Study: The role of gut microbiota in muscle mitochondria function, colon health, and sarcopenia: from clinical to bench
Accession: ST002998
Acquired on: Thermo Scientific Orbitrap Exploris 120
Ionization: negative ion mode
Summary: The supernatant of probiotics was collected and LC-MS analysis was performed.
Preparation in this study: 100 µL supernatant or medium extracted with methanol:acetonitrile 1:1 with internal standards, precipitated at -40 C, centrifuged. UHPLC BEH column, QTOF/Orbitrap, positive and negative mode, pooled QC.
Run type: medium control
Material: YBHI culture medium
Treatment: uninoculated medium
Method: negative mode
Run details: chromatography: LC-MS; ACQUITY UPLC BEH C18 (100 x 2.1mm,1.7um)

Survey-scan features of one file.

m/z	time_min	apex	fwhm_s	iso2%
288.1	3.35	6.0e6	3	-
273.1	3.35	5.1e6	3	-
401.2	3.35	4.5e6	3	-
286.2	3.35	4.3e6	5	-
473.2	3.36	3.9e7	3	4
728.3	3.36	1.1e7	3	13
271.1	3.36	5.6e6	3	-
165.0	3.36	3.8e6	4	-
172.0	3.36	3.7e6	3	-
301.1	3.36	3.2e6	5	-
499.3	3.37	9.5e6	3	4
643.3	3.37	6.3e6	3	-
657.3	3.37	4.6e6	3	-
179.1	3.39	5.8e7	4	-
145.1	3.39	1.4e7	3	-
409.2	3.39	1.0e7	3	-
290.1	3.39	7.9e6	3	-
242.1	3.39	6.3e6	3	-
819.4	3.39	5.9e6	3	-
370.1	3.39	3.5e6	3	-
225.1	3.39	3.2e6	3	-
261.1	3.41	1.1e7	3	-
343.1	3.41	4.0e6	3	-
386.7	3.41	3.9e6	3	-
199.1	3.42	1.7e7	2	-
445.1	3.42	1.1e7	3	-
527.1	3.42	1.0e7	4	-
609.1	3.42	9.2e6	3	-
363.1	3.42	8.3e6	2	-
170.0	3.43	8.0e7	3	-
416.1	3.43	5.4e7	3	3
88.0	3.43	4.9e7	4	-
498.1	3.43	4.4e7	3	-
334.0	3.43	4.3e7	3	2
580.1	3.43	3.4e7	3	-
662.1	3.43	2.4e7	3	-
744.1	3.43	1.7e7	3	-
252.0	3.43	1.4e7	3	-
691.1	3.43	6.8e6	3	-
826.1	3.43	6.3e6	3	-
175.1	3.43	5.3e6	5	-
773.1	3.43	4.8e6	3	-
257.1	3.43	4.3e6	3	-
768.0	3.43	3.7e6	3	-
850.0	3.43	3.6e6	3	-
908.1	3.43	3.5e6	3	-
141.0	3.44	3.6e8	6	1
387.0	3.44	2.0e8	5	2
305.0	3.44	1.7e8	5	2
469.0	3.44	1.4e8	5	3
551.0	3.44	1.0e8	5	4
633.0	3.44	6.5e7	4	4
223.0	3.44	5.9e7	5	-
715.0	3.44	4.0e7	4	6
797.0	3.44	1.4e7	4	7
879.0	3.44	8.2e6	4	7
961.0	3.44	4.7e6	4	14
340.7	3.44	4.0e6	3	-
1043.1	3.44	3.6e6	3	-
493.0	3.44	3.4e6	6	-
739.0	3.45	7.9e6	5	-
657.0	3.45	7.3e6	5	-
821.0	3.45	7.3e6	4	-
903.0	3.45	6.0e6	4	-
124.0	3.45	5.8e6	6	-
575.0	3.45	4.9e6	6	-
509.0	3.45	4.5e6	6	-
985.0	3.45	4.4e6	3	-
427.0	3.45	3.8e6	7	-
345.0	3.45	3.2e6	7	-
528.1	3.46	1.5e7	3	-
610.1	3.46	1.1e7	3	-
692.1	3.46	8.3e6	4	-
774.1	3.46	4.4e6	3	-
200.1	3.47	5.9e7	4	-
446.1	3.47	1.9e7	3	3
364.1	3.47	1.6e7	3	-
282.1	3.47	1.0e7	4	-
216.1	3.50	7.2e6	8	-
340.2	3.50	5.5e6	3	-
118.1	3.51	3.0e7	6	-
191.1	3.51	6.1e6	3	-
258.2	3.52	2.8e7	3	-
165.0	3.52	1.2e7	3	-
201.1	3.52	6.0e6	5	-
344.2	3.52	4.9e6	2	-
225.1	3.53	2.3e7	3	7
290.1	3.53	2.0e7	5	21
241.1	3.53	1.6e7	3	-
281.1	3.53	4.8e6	4	-
512.3	3.53	3.9e6	3	-
560.2	3.53	3.2e6	3	-
502.8	3.54	1.2e7	4	-
583.3	3.54	7.0e6	3	-
666.4	3.54	6.7e6	3	9
393.2	3.54	5.3e6	3	4
259.1	3.55	1.8e8	3	1
503.3	3.55	8.0e6	4	-
330.2	3.55	7.6e6	5	-
202.1	3.55	5.1e6	3	-
245.1	3.57	3.0e7	5	-
559.3	3.57	6.8e6	3	-
602.3	3.57	6.0e6	6	10
317.1	3.58	3.2e7	3	2
74.0	3.58	1.2e7	3	-
232.1	3.58	8.1e6	5	-
346.2	3.58	4.9e6	6	-
131.0	3.58	3.6e6	3	-
164.0	3.60	7.5e6	3	-
277.1	3.60	6.7e6	3	-
242.1	3.60	6.0e6	3	-
626.3	3.60	3.6e6	3	-
175.0	3.62	4.7e7	3	-
87.0	3.62	3.2e7	3	-
157.0	3.62	4.7e6	3	-
303.1	3.62	4.3e6	3	-
145.0	3.62	3.8e6	3	-
113.0	3.62	3.3e6	3	-
376.2	3.63	7.8e6	3	-
753.4	3.63	5.4e6	3	11
376.7	3.63	3.2e6	3	-
612.3	3.64	7.2e6	3	7
751.4	3.64	4.2e6	3	-
161.0	3.65	1.2e7	3	-
195.1	3.66	6.5e7	4	-
453.2	3.66	5.8e7	3	3
316.1	3.67	6.5e6	5	-
258.2	3.67	6.4e6	3	-
265.1	3.67	4.4e6	4	-
187.0	3.67	3.3e6	3	-
245.1	3.68	1.1e8	3	-
104.0	3.68	3.1e7	4	-
311.0	3.68	2.4e7	3	9
131.0	3.68	1.9e7	3	-
403.1	3.68	1.4e7	3	-
558.3	3.68	1.3e7	3	5
103.0	3.68	1.1e7	4	-
677.3	3.68	5.3e6	3	8
278.6	3.68	4.4e6	3	-
640.3	3.68	3.9e6	3	9
275.1	3.68	3.7e6	3	-
154.1	3.69	1.1e7	5	-
387.2	3.69	1.1e7	3	-
373.2	3.69	4.3e6	4	-
405.2	3.72	3.9e6	3	-
101.0	3.73	1.2e7	4	-
231.1	3.74	1.7e7	3	-
531.2	3.76	9.2e6	3	5
444.2	3.76	4.7e6	4	-
246.1	3.76	4.0e6	3	-
117.0	3.77	1.2e8	3	-
550.2	3.77	7.8e6	3	6
746.4	3.77	7.6e6	4	14
319.1	3.77	7.1e6	3	-
524.2	3.77	4.4e6	3	13
73.0	3.78	1.4e7	3	-
188.1	3.78	7.8e6	3	-
459.1	3.78	6.8e6	3	-
177.0	3.79	2.1e7	7	-
159.0	3.79	9.6e6	4	-
215.1	3.79	4.6e6	3	-
316.1	3.81	1.6e7	3	10
232.0	3.81	1.1e7	3	-
242.1	3.81	8.7e6	3	-
332.1	3.81	6.3e6	5	-
267.0	3.81	5.0e6	3	12
658.2	3.81	4.4e6	3	-
147.0	3.82	2.0e7	5	1
328.1	3.82	6.8e6	3	-
179.1	3.83	2.2e7	4	-
683.2	3.83	1.8e7	5	-
174.0	3.83	8.3e6	3	-
297.0	3.83	4.0e6	3	-
341.1	3.84	3.5e7	5	3
161.0	3.84	3.4e7	5	11
359.2	3.84	2.0e7	3	-
576.2	3.84	1.9e7	3	7
221.1	3.84	5.7e6	6	-
239.1	3.84	5.5e6	4	-
629.3	3.84	5.0e6	3	-
433.2	3.84	3.8e6	3	-
257.1	3.85	1.0e8	3	1
214.0	3.85	1.2e7	3	-
227.1	3.85	6.7e6	3	-
556.2	3.85	6.6e6	3	-
599.2	3.85	5.0e6	3	7
146.0	3.86	1.7e8	3	-
488.2	3.86	5.2e7	3	5
685.3	3.86	1.2e7	3	4
685.8	3.86	9.7e6	3	-
128.0	3.86	9.7e6	3	-
261.1	3.86	6.5e6	3	-
102.1	3.86	4.5e6	3	-
207.1	3.86	4.1e6	3	-
487.2	3.86	3.9e6	3	-
204.1	3.86	3.5e6	3	-
329.1	3.86	3.3e6	3	-
403.1	3.87	3.5e7	3	4
244.1	3.87	1.4e7	3	-
483.3	3.88	4.9e6	3	-
